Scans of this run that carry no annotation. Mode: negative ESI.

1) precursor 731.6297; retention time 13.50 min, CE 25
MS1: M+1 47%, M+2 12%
82.9528 8 / 83.0240 20 / 84.0079 100 / 235.2067 4 / 295.2285 4
301.2123 14 / 392.3905 6 / 409.9684 4 / 479.8614 4 / 493.9400 4
547.9455 4 / 646.6136 40

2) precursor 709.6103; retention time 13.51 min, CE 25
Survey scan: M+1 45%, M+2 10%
87.0077 100 / 144.9083 51 / 227.7605 42 / 349.3857 54

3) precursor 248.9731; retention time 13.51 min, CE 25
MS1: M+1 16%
112.9847 4 / 248.9729 100

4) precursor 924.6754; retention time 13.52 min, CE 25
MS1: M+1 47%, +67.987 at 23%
112.9846 100 / 141.0463 2 / 152.9953 3 / 264.8027 2 / 301.2089 3
437.9247 3 / 597.2133 3

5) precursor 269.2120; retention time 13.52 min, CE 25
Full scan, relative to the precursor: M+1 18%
225.2227 4 / 269.2120 100

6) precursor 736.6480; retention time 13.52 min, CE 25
76.0593 4 / 87.0078 10 / 88.0031 5 / 89.0232 100 / 112.9846 88
113.9877 7 / 114.9890 5 / 126.1292 4 / 301.2131 13 / 329.0789 4

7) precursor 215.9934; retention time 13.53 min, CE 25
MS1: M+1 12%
144.0081 2 / 215.9931 100

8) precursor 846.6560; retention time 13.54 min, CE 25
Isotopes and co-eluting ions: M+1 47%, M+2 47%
168.0425 9 / 229.7972 5 / 301.2076 4 / 305.8069 4 / 309.2197 3
401.9449 4 / 785.6583 7 / 786.6572 100 / 846.6619 35

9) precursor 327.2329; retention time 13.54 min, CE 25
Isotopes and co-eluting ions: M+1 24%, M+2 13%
75.0077 21 / 146.9370 12 / 229.1947 25 / 283.2441 67 / 301.2080 24
301.2415 18 / 327.2303 100

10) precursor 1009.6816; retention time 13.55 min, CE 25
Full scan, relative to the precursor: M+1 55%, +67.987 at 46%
110.9419 3 / 112.9846 100 / 180.9724 9 / 279.2309 3 / 281.2496 8
301.2243 6 / 681.4871 3 / 813.6815 22

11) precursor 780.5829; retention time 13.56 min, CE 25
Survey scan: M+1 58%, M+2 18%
115.9196 100 / 158.9743 81 / 301.2151 35 / 303.2315 36 / 482.6627 14
649.6849 15

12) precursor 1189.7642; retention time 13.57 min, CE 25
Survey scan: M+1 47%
78.9579 27 / 144.8959 11 / 152.9949 100 / 156.0157 8 / 171.0054 9
207.1588 7 / 244.2144 7 / 279.2322 32 / 280.2332 9 / 281.2470 14
284.7201 8 / 288.0808 8 / 348.6803 10 / 415.2274 14 / 433.2372 25
435.2509 20 / 507.8600 7 / 697.4789 20 / 699.4956 19 / 1189.7679 79

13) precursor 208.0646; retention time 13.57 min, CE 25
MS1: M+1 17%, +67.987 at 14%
163.9862 1 / 164.1061 1 / 197.2295 1 / 208.0644 100

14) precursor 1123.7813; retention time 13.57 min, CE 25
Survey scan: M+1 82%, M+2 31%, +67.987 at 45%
197.2318 7 / 202.9916 6 / 223.0022 9 / 231.2662 5 / 255.2332 12
283.2650 16 / 303.2326 18 / 364.7021 7 / 394.9357 8 / 410.2727 7
419.2584 10 / 479.2422 16 / 804.3373 8 / 1042.2489 7 / 1123.7817 100

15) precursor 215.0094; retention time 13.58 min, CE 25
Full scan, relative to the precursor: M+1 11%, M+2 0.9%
214.9608 1 / 214.9703 1 / 215.0093 100 / 215.0484 1 / 215.0579 1
215.1277 1

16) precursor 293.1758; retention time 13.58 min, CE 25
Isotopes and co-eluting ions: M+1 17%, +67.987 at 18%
96.9592 2 / 192.1149 3 / 193.1594 25 / 208.0638 4 / 220.1462 20
221.1291 3 / 221.1541 72 / 236.0771 3 / 236.1051 100 / 236.1326 2
249.1858 15 / 293.1776 69

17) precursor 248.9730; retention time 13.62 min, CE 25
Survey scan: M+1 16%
112.9845 14 / 248.9728 100

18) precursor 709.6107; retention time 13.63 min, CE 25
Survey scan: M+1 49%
87.0074 35 / 144.9066 33 / 301.2281 100 / 404.6929 30 / 483.1504 31
663.6334 47 / 709.6013 45

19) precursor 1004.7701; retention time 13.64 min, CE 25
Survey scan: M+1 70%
112.9837 2 / 146.9604 2 / 174.9557 3 / 205.2043 2 / 279.2327 100
283.2642 33 / 301.2371 3 / 402.2397 3 / 742.5478 4 / 1004.7696 75

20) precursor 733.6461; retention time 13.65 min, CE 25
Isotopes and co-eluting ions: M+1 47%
82.9530 11 / 84.0079 100 / 138.0403 6 / 149.0698 6 / 301.2214 21
355.9589 8 / 380.1860 7 / 390.3735 9 / 648.6301 69 / 733.6544 8

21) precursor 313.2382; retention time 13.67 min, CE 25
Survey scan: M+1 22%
75.0076 100 / 142.1184 5 / 157.9319 6 / 231.2897 7 / 255.2330 39
269.2134 10 / 301.2134 6 / 313.2386 75

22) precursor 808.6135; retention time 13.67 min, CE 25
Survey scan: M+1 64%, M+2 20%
99.9251 4 / 100.9327 7 / 115.9197 100 / 116.9277 3 / 131.8603 2
132.8281 2 / 158.9747 84 / 301.2155 6 / 544.4617 3 / 669.6294 2
672.3043 3 / 703.6282 2

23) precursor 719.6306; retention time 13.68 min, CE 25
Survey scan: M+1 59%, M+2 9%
83.0238 9 / 84.0080 100 / 93.0651 7 / 159.0375 7 / 168.0582 7
228.9097 9 / 301.2237 10 / 313.6990 6 / 378.3729 11 / 634.6165 43
670.0390 7

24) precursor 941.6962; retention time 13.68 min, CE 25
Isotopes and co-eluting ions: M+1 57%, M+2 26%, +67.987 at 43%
110.9445 4 / 112.9846 100 / 293.1774 5 / 394.6848 4 / 628.7551 4
813.6935 22 / 916.6649 4

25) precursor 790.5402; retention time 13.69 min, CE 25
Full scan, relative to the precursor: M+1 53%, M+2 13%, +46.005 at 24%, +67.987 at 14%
105.8846 6 / 140.0108 8 / 142.0769 6 / 185.2251 5 / 235.9536 7
255.2313 17 / 278.9124 6 / 283.2365 18 / 283.2700 53 / 301.2117 8
327.2327 100 / 421.0978 7 / 451.4702 8 / 480.3069 21 / 790.5336 54

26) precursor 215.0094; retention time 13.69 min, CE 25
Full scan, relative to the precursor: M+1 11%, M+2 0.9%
215.0093 100 / 215.0483 1 / 215.0586 1 / 215.1278 1

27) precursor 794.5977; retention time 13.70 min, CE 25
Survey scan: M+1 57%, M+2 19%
99.9248 3 / 100.9326 9 / 115.9197 100 / 116.9274 3 / 158.9747 82
301.2204 3 / 303.2324 3

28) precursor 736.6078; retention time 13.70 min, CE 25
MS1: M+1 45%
87.0076 3 / 101.0234 3 / 112.9846 100 / 301.2392 2

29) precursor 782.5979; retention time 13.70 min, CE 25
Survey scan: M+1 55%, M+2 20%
99.9252 4 / 100.9324 7 / 115.9196 100 / 158.9746 79 / 255.2330 3
279.2333 3 / 695.4621 2

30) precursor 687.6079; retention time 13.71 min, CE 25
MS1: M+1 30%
92.5643 38 / 147.6252 27 / 169.2888 29 / 270.4125 33 / 301.2231 100
432.1274 37 / 679.5768 33

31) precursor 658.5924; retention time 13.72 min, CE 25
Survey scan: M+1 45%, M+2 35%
97.8913 34 / 170.9497 36 / 262.0634 39 / 301.2058 71 / 301.2380 60
541.3435 41 / 658.5902 100

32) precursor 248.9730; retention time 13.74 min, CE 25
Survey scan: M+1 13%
112.9846 6 / 154.9729 1 / 248.9728 100

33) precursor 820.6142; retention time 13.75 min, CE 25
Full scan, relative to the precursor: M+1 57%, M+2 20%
99.9247 3 / 100.9325 10 / 115.9196 100 / 158.9746 69 / 301.2090 3
301.2447 2

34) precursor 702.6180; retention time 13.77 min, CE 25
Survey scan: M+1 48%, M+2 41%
78.9175 74 / 80.9155 32 / 127.9491 16 / 163.9838 18 / 197.2484 20
245.9332 18 / 248.0643 17 / 301.2214 25 / 498.3060 15 / 572.6232 18
666.6352 35 / 702.6146 100

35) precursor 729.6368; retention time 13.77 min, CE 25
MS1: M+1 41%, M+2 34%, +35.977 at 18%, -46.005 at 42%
108.0767 45 / 110.9409 48 / 168.0645 47 / 284.0187 57 / 301.2006 94
301.2379 100 / 491.6998 49

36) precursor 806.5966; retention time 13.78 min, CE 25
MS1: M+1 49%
100.9329 8 / 112.9847 18 / 115.9197 100 / 139.0062 26 / 144.9911 12
156.9819 6 / 158.9746 72 / 255.2334 31 / 281.2460 6 / 282.2523 10
301.2316 13 / 303.2322 14 / 628.5219 11 / 719.4655 11 / 746.5599 20
760.6060 10

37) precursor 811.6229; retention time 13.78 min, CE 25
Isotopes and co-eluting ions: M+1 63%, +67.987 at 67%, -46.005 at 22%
78.9572 5 / 82.9823 4 / 101.0862 5 / 146.0814 12 / 152.9951 11
217.1180 6 / 259.1115 7 / 277.1223 100 / 279.2309 5 / 283.2652 15
284.2668 11 / 301.2020 10 / 301.2423 9 / 309.2807 7 / 419.2562 4
420.2632 10 / 505.4999 13 / 562.8541 4 / 724.4999 21

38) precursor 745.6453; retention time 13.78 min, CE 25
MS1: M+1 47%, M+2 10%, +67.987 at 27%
83.0240 20 / 84.0079 100 / 110.8478 12 / 110.9462 13 / 168.0614 16
279.2331 17 / 281.2485 25 / 563.5696 13 / 660.6329 40

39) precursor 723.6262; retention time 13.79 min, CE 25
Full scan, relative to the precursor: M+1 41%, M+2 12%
87.0074 68 / 152.9948 38 / 158.9752 36 / 283.2634 87 / 301.2128 100
303.2328 31 / 419.2552 65

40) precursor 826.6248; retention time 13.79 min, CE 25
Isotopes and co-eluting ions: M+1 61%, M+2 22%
99.9248 2 / 100.9325 10 / 115.9197 100 / 158.9747 84 / 255.2325 18
259.2428 3 / 279.2331 8 / 303.2326 39 / 480.3112 4 / 766.5395 30

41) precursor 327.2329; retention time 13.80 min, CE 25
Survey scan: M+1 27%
75.0075 20 / 146.9369 10 / 168.0503 10 / 229.1238 10 / 229.1944 12
281.2449 12 / 283.2427 57 / 327.2300 100

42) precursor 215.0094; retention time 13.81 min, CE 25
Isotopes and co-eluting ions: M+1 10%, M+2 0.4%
214.9599 1 / 215.0093 100 / 215.0482 1 / 215.0574 1 / 215.1277 1

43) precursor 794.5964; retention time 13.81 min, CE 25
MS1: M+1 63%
99.9246 3 / 100.9325 9 / 115.9197 100 / 116.9275 2 / 126.9036 3
158.9746 76 / 779.5975 4

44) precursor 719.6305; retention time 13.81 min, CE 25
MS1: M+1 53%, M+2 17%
82.9528 6 / 83.0241 20 / 84.0079 100 / 99.9249 5 / 263.2375 4
301.2354 4 / 378.3716 10 / 566.7147 5 / 592.2604 4 / 634.6152 51

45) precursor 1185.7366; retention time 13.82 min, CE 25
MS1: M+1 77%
78.9579 22 / 85.0140 3 / 152.9948 100 / 279.2333 64 / 301.2334 13
415.2248 25 / 433.2369 52 / 525.7800 4 / 569.2298 6 / 621.8279 5
695.4695 29 / 751.4948 4 / 1178.9377 4 / 1185.7330 58

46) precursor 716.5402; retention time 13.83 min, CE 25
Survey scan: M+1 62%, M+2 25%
78.9177 13 / 80.9157 100 / 168.0454 2 / 670.6560 3 / 716.5428 5

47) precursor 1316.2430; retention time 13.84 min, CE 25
85.0596 6 / 128.0870 5 / 155.1750 6 / 250.2791 7 / 301.2014 13
301.2384 11 / 378.3742 8 / 634.6157 100 / 635.6190 93 / 1245.1339 7
1305.9263 7

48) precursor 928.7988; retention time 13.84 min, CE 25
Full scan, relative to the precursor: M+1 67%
112.9846 16 / 146.8185 3 / 175.1496 3 / 220.1467 8 / 221.1542 53
236.1051 100 / 236.1326 3 / 279.2322 5 / 293.1761 88 / 293.2124 6
301.2094 8 / 301.2447 6 / 424.2310 3 / 491.7931 3 / 800.6740 4

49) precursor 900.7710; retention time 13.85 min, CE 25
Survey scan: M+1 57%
96.9592 4 / 112.9845 6 / 144.9029 3 / 265.1477 100 / 272.9451 3
303.2328 3 / 344.1742 3 / 840.6936 7

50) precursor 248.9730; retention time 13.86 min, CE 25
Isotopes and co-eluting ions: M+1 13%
112.9846 12 / 248.9729 100

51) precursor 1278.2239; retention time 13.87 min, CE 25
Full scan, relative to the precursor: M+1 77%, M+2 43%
125.1510 1 / 142.0238 4 / 155.8300 1 / 301.2292 2 / 598.5966 1
642.6021 2 / 660.6128 9 / 721.3350 1 / 1142.8490 1 / 1222.3796 1
1278.2227 100

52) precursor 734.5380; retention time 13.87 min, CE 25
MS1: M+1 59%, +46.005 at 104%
96.9591 7 / 98.0238 13 / 98.9478 6 / 99.0076 95 / 100.9327 11
112.9849 20 / 115.9197 100 / 116.9277 8 / 353.9160 6 / 432.2494 7
478.2977 41 / 686.5198 19 / 688.6047 23

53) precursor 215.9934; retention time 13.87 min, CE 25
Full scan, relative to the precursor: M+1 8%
144.0086 2 / 215.9933 100

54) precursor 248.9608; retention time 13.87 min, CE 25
112.9846 100

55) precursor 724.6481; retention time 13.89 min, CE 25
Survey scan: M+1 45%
87.0075 7 / 88.0028 9 / 89.0233 100 / 248.9603 3 / 277.9133 2
301.1996 3 / 301.2344 5 / 316.9500 2 / 326.2708 7

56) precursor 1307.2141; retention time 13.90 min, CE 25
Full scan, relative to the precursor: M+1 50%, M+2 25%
119.9217 62 / 144.8884 82 / 230.0921 100 / 351.2094 76 / 639.7263 69
750.4957 65

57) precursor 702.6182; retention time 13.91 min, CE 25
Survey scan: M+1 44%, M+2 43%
94.8667 32 / 153.0591 31 / 301.2213 100 / 393.8224 39 / 666.6424 52

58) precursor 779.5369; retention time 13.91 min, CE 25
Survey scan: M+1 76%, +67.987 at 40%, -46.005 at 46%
103.9192 30 / 112.9846 13 / 115.9198 8 / 255.2323 22 / 256.2342 13
301.2140 17 / 495.3026 20 / 717.5341 10 / 719.5303 24 / 733.5349 45
734.5428 12 / 735.5482 15 / 769.8685 10 / 779.5343 100

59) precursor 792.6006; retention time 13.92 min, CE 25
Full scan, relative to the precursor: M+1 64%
98.9381 11 / 110.9437 10 / 112.9848 10 / 113.9253 98 / 156.9802 100
157.0502 9 / 158.8927 10 / 231.2844 14 / 255.2329 9 / 279.2337 16
283.2643 10 / 301.2130 10 / 327.2333 8 / 329.2462 14 / 674.7885 9
730.7083 8

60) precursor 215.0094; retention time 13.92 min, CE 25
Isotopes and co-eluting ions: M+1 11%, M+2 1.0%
214.9610 1 / 215.0093 100 / 215.0484 1 / 215.0585 1 / 215.1277 1

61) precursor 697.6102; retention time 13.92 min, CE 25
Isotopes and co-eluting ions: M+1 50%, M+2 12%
89.9820 44 / 149.1811 34 / 179.8700 36 / 301.2050 100 / 353.1885 35
355.4300 46 / 514.8114 40

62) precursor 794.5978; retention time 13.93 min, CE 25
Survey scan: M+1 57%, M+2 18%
99.9247 3 / 100.9325 9 / 115.9197 100 / 116.9277 3 / 158.9747 80

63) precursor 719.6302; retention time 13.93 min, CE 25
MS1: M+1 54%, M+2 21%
82.9528 11 / 83.0240 26 / 84.0079 100 / 202.9385 6 / 236.2931 6
255.2334 6 / 290.0743 5 / 301.2217 8 / 331.8707 5 / 338.4019 6
378.3713 7 / 634.6140 51

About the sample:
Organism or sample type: Mus musculus
Acquired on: Thermo Q Exactive Plus Orbitrap
Preparation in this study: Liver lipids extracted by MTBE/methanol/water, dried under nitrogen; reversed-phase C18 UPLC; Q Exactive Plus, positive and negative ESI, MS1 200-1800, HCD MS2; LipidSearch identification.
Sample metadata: treatment: 24 h fasting, no NAC; material: liver; method: negative mode, reversed phase C18; genotype: wild type; chromatography: Reversed phase; ACQUITY UPLC CSH C18 (100 x 2.1mm,1.7um)
Dataset: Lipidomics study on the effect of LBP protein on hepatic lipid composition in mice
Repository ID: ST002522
